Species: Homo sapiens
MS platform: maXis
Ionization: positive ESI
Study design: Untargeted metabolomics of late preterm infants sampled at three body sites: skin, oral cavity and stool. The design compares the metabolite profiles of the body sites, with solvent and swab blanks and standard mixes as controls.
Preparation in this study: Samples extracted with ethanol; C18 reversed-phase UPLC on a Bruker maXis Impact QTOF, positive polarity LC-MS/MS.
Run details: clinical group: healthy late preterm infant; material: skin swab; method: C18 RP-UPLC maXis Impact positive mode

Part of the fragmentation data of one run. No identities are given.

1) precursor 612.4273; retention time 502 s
133.0874:51 180.9941:18 215.1417:23 233.1606:19 259.0404:23 269.1418:34 283.2687:46 315.1003:31 317.1829:27 459.1786:22 561.2573:24 609.3439:38 609.3779:58 609.4197:54 609.9252:39 610.3507:21 610.4302:44 610.9164:19 612.4274:999

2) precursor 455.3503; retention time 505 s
109.1030:89 121.1021:62 149.0615:91 149.1349:55 175.1557:51 183.1053:46 201.1644:43 217.1673:53 287.2028:45 341.2867:67 435.3328:101 436.3365:45 437.3518:167 438.3436:73 439.3594:49 453.3036:44 453.3421:147 455.3464:999

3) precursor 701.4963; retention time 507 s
117.0903:18 133.0878:24 175.1372:17 309.2882:20 310.2918:22 337.1152:17 365.1425:32 698.4470:28 699.4518:36 699.4885:34 701.4946:999

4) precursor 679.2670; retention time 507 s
309.2849:69 337.1120:472 338.1147:129 365.1446:999 366.1473:255 676.4827:38 677.4537:36 677.4896:47

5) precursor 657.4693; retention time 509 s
153.1322:16 337.1073:26 654.4405:16 654.5137:16 654.7643:17 655.1118:17 655.4385:52 657.4677:999

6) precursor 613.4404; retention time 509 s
317.1760:25 427.3629:28 428.3752:13 459.2828:14 505.2947:12 507.2863:16 610.4226:13 611.4177:233 611.9182:141 613.4410:999

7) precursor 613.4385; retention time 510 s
317.1830:34 610.3643:26 610.4158:47 611.4159:264 611.9194:189 613.4412:999

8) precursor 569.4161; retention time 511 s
111.0867:18 368.3647:19 566.3791:19 567.3913:32 569.4147:999

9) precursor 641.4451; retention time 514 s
115.0754:16 117.0896:17 305.1643:40 337.1067:16 389.2645:15 447.3107:14 505.3529:16 621.4369:17 638.4310:30 639.4243:50 641.4469:999

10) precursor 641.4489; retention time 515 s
117.0942:14 305.1630:41 621.4125:14 638.4264:20 638.9433:11 639.4146:27 641.4474:999

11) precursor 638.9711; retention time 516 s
117.0960:544 331.2162:556 447.3032:670 505.3424:563 621.4431:999 635.4716:848 637.4418:784

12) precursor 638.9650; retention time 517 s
117.0932:625 157.1070:423 175.1356:527 177.1194:437 337.1101:342 505.3524:558 563.3829:387 635.4198:760 636.4361:378 637.4481:999

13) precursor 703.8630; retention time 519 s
337.1107:161 365.1447:999 366.1495:223 384.3223:86 700.5044:90 701.4911:432

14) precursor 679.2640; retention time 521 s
337.1111:465 338.1145:64 365.1437:999 366.1473:202 367.1483:32 677.4572:44

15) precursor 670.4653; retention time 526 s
117.0905:21 175.1338:25 313.2084:17 389.2558:20 447.3026:21 563.3895:13 667.4053:46 667.5268:50 667.9534:21 668.4249:21 668.5243:24 670.4677:999

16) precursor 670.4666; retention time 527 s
117.0951:19 313.2077:13 389.2576:13 447.3038:16 563.3849:21 623.2368:10 667.4149:36 667.5285:21 668.4093:12 668.4472:19 668.5199:21 670.4673:999

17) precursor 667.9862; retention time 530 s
117.0912:316 157.1218:327 175.1304:349 233.1794:349 331.2202:298 365.1413:305 389.2587:414 447.2998:476 505.3440:301 621.4295:316 664.4761:999 665.5115:864 666.4548:414

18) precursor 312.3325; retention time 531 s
88.0773:91 105.0358:94 149.0613:302 310.3164:24 312.3321:999

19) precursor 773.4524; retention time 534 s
337.1087:386 338.1075:70 459.3317:999 460.3365:386 461.3363:47 769.5537:37 771.5218:82 771.8520:90

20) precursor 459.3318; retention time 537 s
95.0853:29 121.1024:36 411.3681:69 412.3765:35 439.3632:129 440.3705:62 457.3222:73 457.3705:47 459.3319:999

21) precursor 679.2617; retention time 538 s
115.0767:35 117.0921:55 175.1353:35 337.1109:555 338.1149:100 365.1427:999 366.1451:259 367.1462:41

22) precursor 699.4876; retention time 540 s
117.0933:21 157.1238:16 175.1348:27 186.1294:11 215.1515:7 233.1773:10 349.1870:13 384.3359:10 389.2580:17 447.2961:17 459.3279:7 505.3376:12 563.3897:18 621.4275:18 679.4377:8 679.4749:12 696.4717:9 697.4841:11 697.5356:11 699.4874:999

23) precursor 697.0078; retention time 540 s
117.0909:621 157.1037:317 175.1396:412 186.1276:305 190.1245:305 233.1793:362 337.1103:999 389.2542:454 447.2958:778 505.3499:633 563.3887:355 621.4307:393 679.4695:431 693.4726:732 694.4704:477 695.4734:637

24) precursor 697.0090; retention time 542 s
87.0452:169 117.0926:367 124.0811:327 146.0945:174 175.1381:192 233.1781:188 337.1146:184 384.3323:999 389.2621:228 401.3615:557 447.2956:307 505.3562:184 506.3604:200 563.3843:309 665.6042:462 679.4692:202 693.4772:311 694.4659:347 695.4806:188

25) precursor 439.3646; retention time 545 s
109.1018:20 119.0850:14 121.1015:30 123.1198:23 133.1062:28 135.1171:39 137.1336:28 145.1041:14 147.1174:21 149.0960:34 149.1367:15 151.1171:18 159.1218:19 163.1133:20 173.1359:15 175.1159:18 175.1498:15 177.1248:13 187.1505:17 189.1669:33 191.1798:16 203.1841:14 205.1595:15 207.1801:13 215.1821:20 233.1601:40 233.1933:29 235.1735:13 255.2186:12 269.2268:15 287.2393:42 288.2441:16 301.2183:23 421.3443:17 437.3475:56 439.3637:999

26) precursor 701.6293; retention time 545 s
105.0721:40 117.0917:47 175.1357:41 337.1126:44 355.3069:91 356.3102:33 365.1346:50 367.3094:33 384.3320:758 385.3350:233 386.3320:32 401.3600:397 402.3625:112 665.6077:267 666.6099:136 698.1349:42 698.4795:413 698.8026:55 698.9783:348 699.1310:43 699.4842:999 699.9869:797

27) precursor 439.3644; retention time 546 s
95.0867:21 109.0641:21 109.1016:32 121.0991:31 123.0806:27 123.1189:23 125.1328:24 133.1021:28 135.0844:19 135.1156:44 137.1295:26 147.1167:29 149.0966:31 149.1357:37 159.1172:23 163.1127:25 175.1502:26 177.1274:49 177.1635:26 187.1541:22 189.1656:30 191.1855:20 205.1626:28 215.1831:21 233.1579:37 233.1927:32 261.1901:19 269.2287:27 287.2429:58 301.2224:52 421.3559:30 437.3469:28 439.3638:999

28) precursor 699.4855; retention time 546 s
87.0455:26 102.0692:36 115.0719:29 117.0714:46 117.0928:67 175.1356:58 190.1244:22 337.1102:32 355.3049:59 384.2791:27 384.3307:588 385.3385:123 401.3577:254 402.3651:74 447.3055:27 563.3821:26 621.4304:43 665.6077:194 666.6114:65 696.4577:34 697.4767:23 697.9504:21 699.4865:999

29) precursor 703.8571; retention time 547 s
99.0809:49 105.0703:57 108.0875:75 115.0787:81 117.0749:43 117.0922:161 131.0899:35 137.1030:34 157.1282:59 173.1332:32 175.1348:129 233.1785:87 349.1878:33 355.3076:104 365.1425:604 366.1422:85 367.3035:34 384.3322:999 385.3366:266 386.3332:32 401.3595:456 402.3608:101 665.6070:282 666.6044:112 699.9877:53 700.4895:358 700.9902:73 701.5262:309

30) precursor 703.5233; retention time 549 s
87.0428:35 99.0822:39 105.0707:37 108.0860:81 115.0762:72 117.0770:47 117.0923:139 157.1257:48 175.1366:157 233.1775:65 349.1923:54 355.3076:104 365.1412:519 366.1458:65 384.3333:999 385.3365:266 386.3411:53 401.3577:514 402.3625:115 665.6065:329 666.6101:120 667.6160:55 699.9860:214 700.4910:210 700.9880:40 701.5253:279

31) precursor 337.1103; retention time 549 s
69.9489:62 256.2668:68 298.3176:132 337.1100:999

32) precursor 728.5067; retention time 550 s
117.0902:25 124.0793:9 146.0954:9 157.1259:12 175.1345:15 291.2257:10 331.2175:11 337.1061:9 389.2589:19 445.2832:9 447.3007:12 505.3368:21 563.3729:10 621.4236:12 622.4193:13 679.4683:13 724.9752:14 725.5057:240 725.8395:309 726.1759:223 726.5096:91 726.8383:37 728.5068:999

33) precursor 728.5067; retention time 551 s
117.0918:18 124.0804:14 146.0968:15 157.1056:11 157.1273:9 175.1349:17 186.1288:11 233.1809:10 331.2176:9 389.2538:21 429.2932:10 447.2906:11 505.3437:24 506.3483:9 563.3917:17 564.3796:8 621.4262:14 679.4752:12 724.9942:11 725.5068:197 725.6122:10 725.7200:8 725.8423:263 726.1746:132 726.5035:72 726.8420:34 728.5083:999

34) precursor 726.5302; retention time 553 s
115.0751:166 117.0904:374 124.0811:157 146.0955:118 157.1081:128 175.1349:284 186.1271:138 233.1799:122 244.1679:103 273.1896:138 313.2023:125 337.1100:999 338.1213:115 389.2546:320 409.2764:143 429.2936:90 438.3038:89 438.7901:87 447.2947:253 496.3315:154 505.3427:274 506.3448:99 525.3617:179 563.3779:288 564.3890:84 621.4305:221 622.4225:87 679.4687:292 680.4718:105 723.4094:228 723.6132:168 724.4355:91 724.9839:106

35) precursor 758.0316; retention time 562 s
117.0926:27 124.0793:11 157.1035:9 175.1377:17 215.1493:10 233.1742:13 313.2042:11 331.2045:10 337.1090:9 371.2456:10 380.2509:10 389.2545:27 447.2979:22 448.2953:10 505.3348:14 563.3770:15 679.4702:10 703.1424:14 737.5187:9 755.4539:17 755.5468:11 756.4775:19 756.5309:20 758.0294:999

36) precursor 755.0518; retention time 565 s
124.0819:183 175.1351:400 177.1167:191 186.1274:387 215.1503:247 313.2000:165 387.2404:223 389.2568:447 390.2646:299 409.2791:174 445.2896:210 447.3015:475 448.3059:305 505.3419:591 563.3831:251 564.3929:168 621.4299:526 679.4712:340 737.5184:447 751.5004:825 751.8354:999 752.1671:812 752.5040:412 752.8392:193

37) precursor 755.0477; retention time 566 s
115.0736:266 117.0908:413 157.1050:244 157.1264:236 168.1118:188 175.1333:227 186.1269:234 215.1476:309 233.1787:164 244.1694:205 273.1922:242 313.2025:212 337.1120:227 389.2603:497 447.3000:733 505.3357:311 506.3448:195 563.3842:288 621.4277:402 622.4473:210 679.4758:380 737.5212:260 751.5060:978 751.8416:999 752.1707:791 752.5144:482 752.8495:180

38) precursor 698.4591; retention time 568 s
337.1124:46 384.3299:98 385.3375:62 401.3519:69 665.6066:79 675.9583:75 698.4597:999

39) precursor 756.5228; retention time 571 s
157.1034:98 337.1085:142 445.2466:117 563.3860:101 679.4538:92 756.5189:999

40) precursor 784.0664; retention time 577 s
115.0772:398 117.0918:890 157.1086:469 175.1366:893 186.1241:244 337.1061:395 389.2603:614 447.2975:697 505.3339:829 506.3503:331 563.3836:713 621.4331:813 679.4663:491 725.5005:553 725.8398:729 726.1725:999 726.5046:495 737.5042:331 738.5015:250
